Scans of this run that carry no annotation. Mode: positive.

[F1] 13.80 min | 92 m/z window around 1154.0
803.5692:0.46  820.4691:0.43  830.4676:0.93  831.5962:0.43  832.6443:0.50  839.6230:0.56  852.3880:0.56  860.5525:0.44  863.6141:0.57  891.4703:0.45  896.4825:0.42  897.3672:0.48  899.5394:0.45  903.3862:0.58  904.5524:0.52  909.6047:0.65  918.3854:0.46  920.5398:0.65  933.4357:0.59  935.4963:0.92  947.9211:0.66  951.3771:0.40  958.4276:0.70  959.5880:0.50  964.4492:1.00  966.4240:0.73  969.3789:0.53  982.4300:0.61

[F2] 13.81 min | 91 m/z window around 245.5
149.0205:0.24  181.0225:0.08  182.9593:0.30  190.9382:0.12  205.0846:0.17  207.0302:0.15  208.0334:0.09  208.9409:0.09  214.9160:0.15  215.1256:0.10  217.1039:0.23  219.8933:0.07  223.0608:0.38  223.9849:0.26  230.8860:0.10  235.1685:0.07  238.9143:0.13  239.0877:0.17  240.9131:0.13  267.0608:0.09  269.9544:1.00  271.1876:0.10  271.9530:0.90  273.1634:0.12  273.9520:0.14  279.1550:0.27  281.0482:0.16  282.0473:0.07

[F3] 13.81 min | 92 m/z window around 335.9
272.8761:0.09  281.0489:1.00  282.0501:0.27  283.0477:0.14  295.1863:0.08  297.0792:0.71  297.2882:0.07  298.0800:0.21  299.0575:0.12  299.0777:0.11  301.1382:0.62  302.1401:0.10  308.0846:0.10  309.2039:0.09  313.8986:0.11  319.2236:0.11  321.2367:0.08  333.1960:0.09  335.2149:0.08  337.2300:0.08  342.3687:0.13  351.2062:0.10  355.0673:0.13  358.8834:0.10  360.8832:0.17  362.8834:0.08  371.0974:0.12  371.3196:0.07

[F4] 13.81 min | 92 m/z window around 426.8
214.9153:0.58  314.7859:0.33  320.9142:0.36  341.0165:0.38  363.1135:0.36  371.7921:0.61  372.7885:0.47  387.7998:0.51  393.2899:0.60  399.3519:0.37  405.7850:0.45  413.8065:0.36  414.8020:0.37  419.2350:0.51  421.3221:0.51  425.2049:0.44  429.0833:0.47  430.8862:0.65  441.8062:0.82  442.8028:0.34  444.8322:0.35  445.1151:0.46  445.7844:0.42  445.8051:0.33  447.7898:0.44  449.7864:1.00  449.8181:0.36  450.7902:0.42

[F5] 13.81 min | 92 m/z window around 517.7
367.8015:0.06  369.8011:0.07  371.7953:0.26  372.7898:0.06  404.7863:0.14  408.7903:0.07  413.8001:0.07  439.7994:0.11  441.7982:0.87  442.8004:0.34  443.7976:0.23  444.7994:0.06  445.7923:1.00  446.7912:0.26  447.7918:0.19  448.7924:0.06  449.7910:0.40  450.7906:0.07  451.7874:0.06  459.8084:0.18  460.8113:0.06  461.8061:0.06  463.8039:0.16  467.7970:0.09  482.8191:0.11  483.8305:0.10  484.8229:0.07  486.8214:0.13

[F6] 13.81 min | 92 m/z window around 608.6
288.9237:0.42  350.8926:0.51  355.0677:1.00  402.8901:0.43  441.7948:0.54  456.2727:0.43  489.7132:0.75  494.8338:0.52  499.6658:0.45  504.8979:0.52  507.7926:0.45  512.6348:0.51  516.7498:0.55  519.9138:0.42  524.6745:0.48  527.7151:0.63  529.7419:0.56  534.7851:0.50  546.7653:0.47  549.9511:0.47  551.7006:0.49  554.7138:0.47  556.7244:0.67  558.6552:0.43  561.7177:0.47  574.7454:0.44  613.3025:0.54  615.1314:0.60

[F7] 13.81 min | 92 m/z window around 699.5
281.0537:0.51  446.8305:0.57  490.7327:0.60  494.6520:0.55  524.7575:0.52  525.6018:0.52  534.6700:0.55  545.7239:0.63  566.7120:0.75  582.1444:0.76  592.6433:0.94  593.6901:0.72  594.6648:0.94  597.6124:0.66  598.6829:0.66  599.6502:0.55  603.5631:0.56  631.6497:0.85  635.6588:0.57  635.7402:0.51  639.6851:1.00  643.6362:0.52  644.6235:0.75  645.5866:0.52  655.2175:0.52  668.8346:0.64  693.1641:0.54  841.5379:0.52

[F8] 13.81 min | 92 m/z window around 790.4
288.9197:0.73  445.8163:0.51  548.8478:0.66  592.8177:0.72  594.6652:0.52  605.6627:0.99  609.7410:0.50  611.6289:0.60  614.7414:0.66  621.6578:0.53  640.7322:0.61  642.5981:0.54  647.5793:0.68  650.6761:0.55  655.5878:0.82  658.6450:0.82  677.6164:0.56  678.6495:0.52  689.6296:0.74  697.6163:0.57  701.7564:0.50  704.4655:0.50  711.5609:0.71  711.7585:1.00  717.6353:0.65  721.5729:0.58  733.5146:0.51  736.5851:0.80

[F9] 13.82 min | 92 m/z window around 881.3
561.6417:0.62  595.6229:0.64  649.6645:0.74  650.6994:0.67  652.5313:0.74  655.6166:0.67  658.5667:0.67  663.5760:0.71  690.7443:0.69  700.6426:1.00  703.5586:0.92  706.5646:0.93  706.7411:0.62  712.5436:0.85  714.5582:0.62  720.5924:0.62  727.5779:0.71  742.5874:0.79  744.6537:0.63  752.5467:0.72  761.7294:0.72  778.5454:0.65  779.4988:0.57  787.5724:0.65  795.5167:0.98  811.6042:0.66  823.6230:0.67  851.5421:0.76

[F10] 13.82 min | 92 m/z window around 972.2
609.7167:0.63  643.6851:0.58  647.7062:0.52  668.6639:0.53  671.7288:0.72  697.6960:0.54  727.6396:0.62  739.6703:0.52  748.5446:0.56  760.6794:0.63  776.6274:0.89  780.5976:0.64  788.6102:0.54  789.4465:1.00  798.5587:0.57  800.5356:0.58  813.4396:0.87  816.4912:0.65  816.5789:0.51  820.6605:0.87  830.5639:0.66  832.5361:0.51  837.5420:0.74  855.5759:0.67  876.4089:0.68  883.5411:0.53  888.5157:0.68  921.5063:0.58

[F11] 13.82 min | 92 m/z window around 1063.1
635.5720:0.50  723.5794:0.83  782.5523:0.52  788.6220:0.63  790.6682:0.42  812.5186:0.71  817.5504:0.50  817.6249:0.43  820.5889:0.43  830.6833:0.43  831.5518:1.00  834.5554:0.72  834.6263:0.57  842.6688:0.58  843.4701:0.43  867.4702:0.58  870.5493:0.73  883.5912:0.66  884.4565:0.52  885.3747:0.52  902.5906:0.56  911.5852:0.79  919.4791:0.60  932.4458:0.79  933.5098:0.61  935.4546:0.61  940.4826:0.53  952.4851:0.46

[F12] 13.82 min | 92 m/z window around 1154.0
836.5381:0.46  851.6902:0.54  855.5150:0.46  856.4573:0.62  866.4344:0.70  875.5963:0.47  890.5242:0.47  897.5443:0.71  906.3615:0.48  909.5488:0.48  925.5139:1.00  942.4373:0.65  948.4174:0.81  959.4152:0.49  986.4348:0.66  992.6383:0.58  994.4488:0.62  1000.4429:0.50  1000.5720:0.50  1002.4609:0.92  1003.4171:0.42  1004.4807:0.67  1004.5132:0.50  1009.5500:0.42  1013.5029:0.42  1017.4297:0.50  1019.4827:0.50  1144.2762:0.44

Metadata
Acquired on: TripleTOF 6600
